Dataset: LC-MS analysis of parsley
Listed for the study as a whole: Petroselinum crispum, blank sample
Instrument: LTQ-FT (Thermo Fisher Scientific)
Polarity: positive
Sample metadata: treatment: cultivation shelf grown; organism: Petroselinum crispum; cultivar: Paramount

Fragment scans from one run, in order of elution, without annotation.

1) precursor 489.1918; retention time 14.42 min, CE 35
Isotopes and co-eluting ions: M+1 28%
strong (>30%): 147.033 285.295 313.150 355.178 470.872 471.575 479.883
medium (5-30%): 216.261 263.094 302.997 307.132 322.234 327.075 342.349 360.056 361.001 418.015 418.947 429.738 447.813 454.149 455.259

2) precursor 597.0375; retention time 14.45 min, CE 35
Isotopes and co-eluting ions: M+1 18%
strong (>30%): 417.049 435.073
medium (5-30%): 374.947 433.990
weak (<5%): 315.090 397.127 399.068 463.033

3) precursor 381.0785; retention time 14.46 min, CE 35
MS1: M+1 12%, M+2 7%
strong (>30%): 201.017 219.048 363.009
medium (5-30%): 201.925 219.959 234.068 250.983 252.096 253.083 319.151 345.058 364.015
weak (<5%): 235.057 247.002 346.167

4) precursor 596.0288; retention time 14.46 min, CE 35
strong (>30%): 415.027 433.210 433.970
medium (5-30%): 253.029 314.069 394.998 396.157 398.066 416.157 462.088 577.481
weak (<5%): 304.935 306.028 397.246 431.507 447.150 449.438 450.130 461.318 496.931 497.570

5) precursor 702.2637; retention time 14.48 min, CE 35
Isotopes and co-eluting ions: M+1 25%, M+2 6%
strong (>30%): 345.127 348.948 415.182 495.171 500.834 503.108 521.195 557.198 570.477 573.824 581.265 643.029 670.481 685.312
medium (5-30%): 480.348 493.105 512.283 556.484 599.695 605.377 667.337 684.210

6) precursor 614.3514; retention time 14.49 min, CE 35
strong (>30%): 355.366 356.297 440.013 479.925 484.663 485.424
medium (5-30%): 331.188 359.329 405.043 410.883 416.050 420.904 452.155 453.917 456.257 463.164 465.138 480.929 496.677 547.187 595.968 598.391

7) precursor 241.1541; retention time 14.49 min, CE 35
strong (>30%): 196.042
medium (5-30%): 83.956 128.037 144.104 213.118
weak (<5%): 98.015 168.036

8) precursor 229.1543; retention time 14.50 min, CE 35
strong (>30%): 141.994
medium (5-30%): 69.949 124.016 170.101
weak (<5%): 113.991

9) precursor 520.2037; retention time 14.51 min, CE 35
strong (>30%): 149.979 501.999
medium (5-30%): 208.918 270.184 294.894 308.052 316.049 320.108 340.978 355.286 371.123 372.233 386.060 386.959 391.084 416.203 422.103 431.481 488.271 494.126 502.977 503.665

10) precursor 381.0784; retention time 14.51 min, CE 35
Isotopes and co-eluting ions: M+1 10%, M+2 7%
strong (>30%): 200.995 219.013 252.142 363.113 364.125
medium (5-30%): 187.139 218.018 220.063 234.203 251.117 253.122 290.796 319.131 338.037 345.042
weak (<5%): 235.151 236.263 292.140 317.254 327.814 346.140 372.165

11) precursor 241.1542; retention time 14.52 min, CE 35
strong (>30%): 128.041 196.118
medium (5-30%): 83.998 144.046
weak (<5%): 97.991 167.973

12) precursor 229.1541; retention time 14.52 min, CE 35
strong (>30%): 141.988
medium (5-30%): 69.975 124.046 169.980
weak (<5%): 114.026 211.121

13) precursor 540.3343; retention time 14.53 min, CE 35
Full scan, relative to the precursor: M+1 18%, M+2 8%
strong (>30%): 328.406 365.954 378.189 391.121 407.101 411.323 522.346 523.283 530.635
medium (5-30%): 226.156 339.812 340.836 359.318 359.925 385.160 394.283 406.102 417.292 442.221 480.347 486.343 502.208

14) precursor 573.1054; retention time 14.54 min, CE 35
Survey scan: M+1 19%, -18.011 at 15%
strong (>30%): 555.134
medium (5-30%): 260.986 320.731 365.192 375.012 381.039 393.062 411.053 439.206 444.190 537.184
weak (<5%): 350.848 438.227

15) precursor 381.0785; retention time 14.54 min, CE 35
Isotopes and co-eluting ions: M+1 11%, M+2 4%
strong (>30%): 200.991 218.997 362.989 364.049
medium (5-30%): 220.060 251.139 252.156 253.037 274.891 290.986 319.042 345.109
weak (<5%): 202.005 232.950 247.074 338.084 346.083

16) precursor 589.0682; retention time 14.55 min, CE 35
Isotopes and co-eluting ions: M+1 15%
strong (>30%): 409.048 427.044
medium (5-30%): 277.046 307.040 319.038 336.986 367.077 390.870 397.063 571.120

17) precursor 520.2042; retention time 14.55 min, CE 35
strong (>30%): 150.109 294.832 370.404 502.371
medium (5-30%): 208.801 258.738 282.247 312.218 339.719 340.946 346.241 353.068 358.346 371.174 374.234 378.066 391.167 415.977 456.730 472.318 501.558 503.281

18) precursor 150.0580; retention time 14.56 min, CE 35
strong (>30%): 103.957 132.929

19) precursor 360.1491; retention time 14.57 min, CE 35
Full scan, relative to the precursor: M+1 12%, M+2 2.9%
strong (>30%): 325.034 342.880
medium (5-30%): 127.016 162.973 179.972 198.130 288.892 306.907 324.360 342.218
weak (<5%): 145.071 259.043 276.975

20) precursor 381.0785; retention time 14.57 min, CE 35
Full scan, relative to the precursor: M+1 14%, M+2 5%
strong (>30%): 201.055 219.041 251.025 362.976
medium (5-30%): 233.014 234.073 252.164 275.077 290.754 336.096 337.111 344.863
weak (<5%): 179.065 248.974 256.883 301.096 319.156 335.033

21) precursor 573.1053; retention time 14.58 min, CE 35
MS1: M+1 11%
strong (>30%): 555.245
medium (5-30%): 261.028 365.147 381.092 393.050 411.236 439.253 537.201
weak (<5%): 321.000 332.915 424.120 469.182

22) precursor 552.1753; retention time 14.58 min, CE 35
strong (>30%): 423.132
medium (5-30%): 308.713 315.131 322.277 360.355 369.358 378.182 379.191 390.303 391.448 403.093 406.185 436.387 448.225 453.738 454.461 464.135 470.820 508.006 515.829 533.289 534.488

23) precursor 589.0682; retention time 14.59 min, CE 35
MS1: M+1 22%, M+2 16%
strong (>30%): 409.042 427.108
medium (5-30%): 276.998 307.042 336.951 366.999 391.129 396.985 571.086
weak (<5%): 319.127

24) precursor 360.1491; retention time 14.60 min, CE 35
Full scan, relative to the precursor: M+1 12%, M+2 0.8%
strong (>30%): 324.874 342.958
medium (5-30%): 162.908 180.014 198.092 258.927 288.957 306.856 324.165 342.037
weak (<5%): 126.916 145.033

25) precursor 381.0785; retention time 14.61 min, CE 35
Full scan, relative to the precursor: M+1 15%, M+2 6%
strong (>30%): 201.071 251.166 362.924
medium (5-30%): 216.185 219.062 233.086 234.165 252.179 275.044 305.270 319.030 336.143 337.139 345.121
weak (<5%): 179.103 246.985 335.264

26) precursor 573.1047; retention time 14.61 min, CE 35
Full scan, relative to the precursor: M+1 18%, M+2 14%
strong (>30%): 555.223
medium (5-30%): 261.055 320.943 365.021 375.085 381.151 393.149 411.091 439.163 468.829 537.197
weak (<5%): 291.087 350.933 453.130 469.446

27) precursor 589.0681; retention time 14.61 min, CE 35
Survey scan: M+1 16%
strong (>30%): 409.019 427.062
medium (5-30%): 277.034 307.012 319.105 336.920 367.109 391.045 397.044 426.428 571.154

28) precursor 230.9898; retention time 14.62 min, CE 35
strong (>30%): 142.128 143.076 185.072 213.173
medium (5-30%): 70.053 114.015 124.120 124.974 127.033 143.943 147.949 168.942 171.117 187.021 189.936 199.098 203.165 214.060
weak (<5%): 111.106 115.026 125.980 188.922

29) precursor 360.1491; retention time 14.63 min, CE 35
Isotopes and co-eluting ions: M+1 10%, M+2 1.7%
strong (>30%): 324.928 342.865
medium (5-30%): 180.041 198.094 259.022 288.981 307.144 324.222 342.172
weak (<5%): 127.020 144.884 162.964

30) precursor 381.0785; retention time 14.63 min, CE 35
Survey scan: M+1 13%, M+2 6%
strong (>30%): 201.025 251.044 362.999
medium (5-30%): 216.066 219.006 233.126 234.089 252.212 319.050 336.020 337.078 345.114
weak (<5%): 130.045 290.976 334.405 344.099

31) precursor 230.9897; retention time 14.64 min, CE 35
strong (>30%): 142.024 143.051 213.009
medium (5-30%): 70.032 70.897 125.066 171.099 186.860 214.216
weak (<5%): 124.043 140.177

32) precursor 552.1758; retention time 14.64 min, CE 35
strong (>30%): 360.365 423.197 436.400
medium (5-30%): 242.223 288.104 313.207 322.384 361.223 379.256 380.157 389.126 390.397 405.264 419.400 437.248 454.042 461.858 463.224 487.834 515.572 531.716 534.439

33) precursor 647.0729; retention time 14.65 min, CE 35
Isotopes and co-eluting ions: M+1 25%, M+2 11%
strong (>30%): 439.062 455.024
medium (5-30%): 421.165 446.539 629.520
weak (<5%): 437.136

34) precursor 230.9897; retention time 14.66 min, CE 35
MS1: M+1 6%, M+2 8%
strong (>30%): 142.185 143.138 171.049 213.124
medium (5-30%): 69.922 70.956 115.007 123.941 126.014 133.111 158.982 168.879 170.184 173.023 175.151 186.895 199.151 201.874
weak (<5%): 131.856 144.947 184.893 185.983

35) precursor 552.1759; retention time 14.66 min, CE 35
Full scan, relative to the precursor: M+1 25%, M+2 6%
strong (>30%): 322.212 341.105 360.108 379.294 418.099 423.227 427.912 430.286 437.534 454.053 490.571 533.553
medium (5-30%): 243.952 292.284 318.368 329.390 380.386 390.009 403.159 405.127 406.075 436.381

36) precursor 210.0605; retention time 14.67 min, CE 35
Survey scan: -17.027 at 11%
strong (>30%): 192.883
medium (5-30%): 174.967

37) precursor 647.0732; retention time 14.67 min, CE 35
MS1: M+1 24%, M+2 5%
strong (>30%): 439.045 455.084
medium (5-30%): 421.007 437.399 438.382 442.996 447.049
weak (<5%): 436.453 500.982 573.173

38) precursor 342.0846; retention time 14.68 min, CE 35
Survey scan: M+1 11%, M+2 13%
strong (>30%): 150.033
medium (5-30%): 133.093 314.386 324.264 325.195
weak (<5%): 124.020 238.061 318.682 323.189

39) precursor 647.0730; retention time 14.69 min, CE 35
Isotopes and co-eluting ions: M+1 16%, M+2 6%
strong (>30%): 439.123 455.130
medium (5-30%): 421.018 438.488 454.094
weak (<5%): 437.187

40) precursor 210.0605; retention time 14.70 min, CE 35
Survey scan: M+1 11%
strong (>30%): 192.890
medium (5-30%): 174.925

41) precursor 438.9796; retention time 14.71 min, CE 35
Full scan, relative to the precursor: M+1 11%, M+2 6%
strong (>30%): 421.016
medium (5-30%): 333.066 394.016 395.038 402.975
weak (<5%): 305.090 376.955

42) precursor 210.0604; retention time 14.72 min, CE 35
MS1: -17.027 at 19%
strong (>30%): 192.873
medium (5-30%): 174.957

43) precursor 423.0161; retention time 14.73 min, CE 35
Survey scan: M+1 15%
strong (>30%): 405.077
medium (5-30%): 230.973 317.145 361.170 387.130

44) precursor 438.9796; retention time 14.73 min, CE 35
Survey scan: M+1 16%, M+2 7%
strong (>30%): 394.011 420.960
medium (5-30%): 333.032 395.046 403.048
weak (<5%): 305.115 377.066

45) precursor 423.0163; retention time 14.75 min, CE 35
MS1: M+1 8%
strong (>30%): 405.057
medium (5-30%): 231.078 317.050 361.182 387.151

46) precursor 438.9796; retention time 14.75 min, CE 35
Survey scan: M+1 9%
strong (>30%): 421.042
medium (5-30%): 333.132 394.045 394.997 402.992
weak (<5%): 377.054

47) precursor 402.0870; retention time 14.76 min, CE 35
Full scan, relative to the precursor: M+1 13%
strong (>30%): 205.051 320.789 338.933
medium (5-30%): 210.034 221.839 314.132 340.399 356.391 366.970 384.136 386.247
weak (<5%): 296.178 314.854 383.069 384.886

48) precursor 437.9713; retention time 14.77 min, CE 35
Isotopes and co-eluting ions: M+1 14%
strong (>30%): 393.995
medium (5-30%): 419.048
weak (<5%): 420.041

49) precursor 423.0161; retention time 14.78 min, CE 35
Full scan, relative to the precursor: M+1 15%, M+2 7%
strong (>30%): 405.052
medium (5-30%): 230.911 317.141 361.168 387.103
weak (<5%): 260.092

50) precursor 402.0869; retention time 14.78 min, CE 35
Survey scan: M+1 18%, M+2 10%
strong (>30%): 204.995 321.082 339.077
medium (5-30%): 209.807 302.872 320.331 338.253 356.126 358.138 367.075 384.313 385.039
weak (<5%): 138.833 225.244 254.021 294.235 312.113 331.190 349.314 357.356 383.249

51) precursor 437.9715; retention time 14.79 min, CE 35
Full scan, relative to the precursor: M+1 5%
strong (>30%): 394.027
medium (5-30%): 419.049
weak (<5%): 420.023

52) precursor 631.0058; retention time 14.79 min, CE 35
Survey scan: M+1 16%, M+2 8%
strong (>30%): 439.101
medium (5-30%): 421.083 423.063 437.986 455.237

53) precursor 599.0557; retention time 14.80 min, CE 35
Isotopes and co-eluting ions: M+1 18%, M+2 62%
strong (>30%): 407.168
medium (5-30%): 389.228
weak (<5%): 436.218 501.146

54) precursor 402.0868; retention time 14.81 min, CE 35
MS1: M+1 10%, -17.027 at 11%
strong (>30%): 204.999 320.885 339.133
medium (5-30%): 127.080 187.017 320.030 340.372 356.068 366.749 371.948
weak (<5%): 145.090 162.851 208.840 222.020 239.945 251.254 258.258 295.291 303.182 357.912

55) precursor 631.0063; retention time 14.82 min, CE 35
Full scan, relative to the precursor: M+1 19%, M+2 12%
strong (>30%): 439.154
medium (5-30%): 421.145 423.095 438.082
weak (<5%): 404.985

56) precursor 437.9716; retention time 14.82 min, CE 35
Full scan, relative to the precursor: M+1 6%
strong (>30%): 393.992
medium (5-30%): 419.000
weak (<5%): 420.072

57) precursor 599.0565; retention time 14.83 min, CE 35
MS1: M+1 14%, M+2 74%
strong (>30%): 407.171
medium (5-30%): 389.153
weak (<5%): 406.457

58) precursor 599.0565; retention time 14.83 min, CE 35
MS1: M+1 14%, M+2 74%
strong (>30%): 407.107 408.091 409.126
medium (5-30%): 303.131 557.949 583.203
weak (<5%): 289.139 317.323 375.235

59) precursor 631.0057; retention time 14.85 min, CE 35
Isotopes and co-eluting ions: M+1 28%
strong (>30%): 439.144
medium (5-30%): 421.109 423.138 438.196
weak (<5%): 437.220 455.145 469.181 612.729

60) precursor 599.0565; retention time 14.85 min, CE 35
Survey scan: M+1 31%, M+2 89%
strong (>30%): 407.137
medium (5-30%): 389.064
